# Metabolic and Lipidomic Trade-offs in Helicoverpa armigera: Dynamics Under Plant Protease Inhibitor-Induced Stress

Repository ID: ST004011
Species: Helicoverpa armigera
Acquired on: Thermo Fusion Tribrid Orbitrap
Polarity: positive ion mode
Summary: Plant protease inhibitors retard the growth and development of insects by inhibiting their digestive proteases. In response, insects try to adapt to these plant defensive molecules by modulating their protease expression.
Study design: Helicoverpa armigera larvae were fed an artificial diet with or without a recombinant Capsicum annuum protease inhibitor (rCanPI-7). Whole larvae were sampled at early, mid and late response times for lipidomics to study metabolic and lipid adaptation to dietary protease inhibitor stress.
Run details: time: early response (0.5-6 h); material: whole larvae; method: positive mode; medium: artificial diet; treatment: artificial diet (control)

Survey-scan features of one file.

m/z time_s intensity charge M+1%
796.621 722 4.9e5 - -
554.551 722 3.0e5 - -
582.582 724 3.0e5 - -
281.248 724 2.5e5 - -
580.530 726 5.9e5 - -
774.645 726 5.9e5 - -
919.743 726 5.3e5 - -
263.237 726 4.0e5 - -
636.587 727 9.3e5 - -
786.669 727 8.2e5 - -
824.557 727 7.1e5 - -
202.078 727 6.1e5 - -
793.183 727 6.1e5 - -
786.523 727 5.8e5 - -
603.526 727 5.4e5 - -
668.655 727 5.3e5 - -
756.635 727 5.0e5 - -
780.098 727 4.9e5 - -
631.470 727 4.3e5 - -
203.085 727 4.1e5 - -
596.562 729 7.5e5 1 47
560.540 729 6.0e5 - -
578.551 729 4.7e5 1 44
709.500 729 4.3e5 - -
777.561 729 2.7e5 - -
796.077 729 2.5e5 - -
662.572 731 7.1e5 - -
599.545 731 2.2e5 - -
603.496 731 2.1e5 - -
538.539 731 2.1e5 - -
293.211 731 1.6e5 - -
900.729 732 2.7e5 - -
759.603 732 2.5e5 - -
630.543 732 2.2e5 - -
704.578 732 1.8e5 - -
942.740 732 1.6e5 - -
757.560 734 1.3e5 - -
598.541 736 5.4e5 - -
831.642 736 3.5e5 - -
951.727 736 3.2e5 - -
825.560 736 2.7e5 - -
870.662 736 2.6e5 - -
719.606 736 2.4e5 - -
1188.754 736 2.4e5 - -
785.088 736 2.4e5 - -
585.486 736 2.4e5 - -
944.559 736 1.6e5 - -
749.591 738 8.1e5 1 27
834.599 738 7.6e5 - -
755.605 738 5.2e5 - -
795.572 738 5.0e5 - -
1182.042 738 4.4e5 - -
925.711 738 4.3e5 - -
626.536 738 4.1e5 - -
931.700 738 4.0e5 1 56
950.800 738 3.7e5 1 67
850.555 738 3.6e5 - -
953.742 738 3.0e5 - -
707.492 738 2.2e5 - -
590.539 738 1.8e5 - -
764.556 738 1.6e5 - -
751.573 738 1.3e5 - -
698.593 738 1.3e5 - -
704.559 738 1.3e5 - -
838.632 739 7.5e5 1 48
797.614 741 9.4e5 1 41
629.512 741 6.5e5 1 38
565.519 741 6.1e5 - -
539.504 741 3.1e5 - -
952.731 741 2.1e5 - -
949.712 741 2.0e5 - -
533.341 741 1.4e5 - -
924.730 741 1.2e5 - -
852.648 741 1.2e5 - -
1002.753 741 1.2e5 - -
922.771 743 9.4e5 1 81
654.604 743 8.8e5 1 49
779.604 743 8.2e5 1 46
598.577 743 7.0e5 1 32
764.638 743 4.9e5 1 63
632.560 743 4.8e5 1 39
650.572 743 4.7e5 1 51
760.628 743 4.5e5 - -
1019.780 743 3.2e5 1 53
614.549 743 2.5e5 - -
809.614 743 2.4e5 - -
927.726 743 2.4e5 - -
936.734 743 2.2e5 - -
788.661 743 2.0e5 - -
415.357 743 2.0e5 - -
804.551 743 1.8e5 - -
923.695 743 1.6e5 - -
587.502 743 1.5e5 - -
283.263 743 1.4e5 - -
954.745 743 1.4e5 - -
676.586 743 1.4e5 - -
620.559 743 8.7e4 - -
1184.004 745 8.0e5 - -
597.486 745 2.8e5 1 49
602.549 745 2.5e5 - -
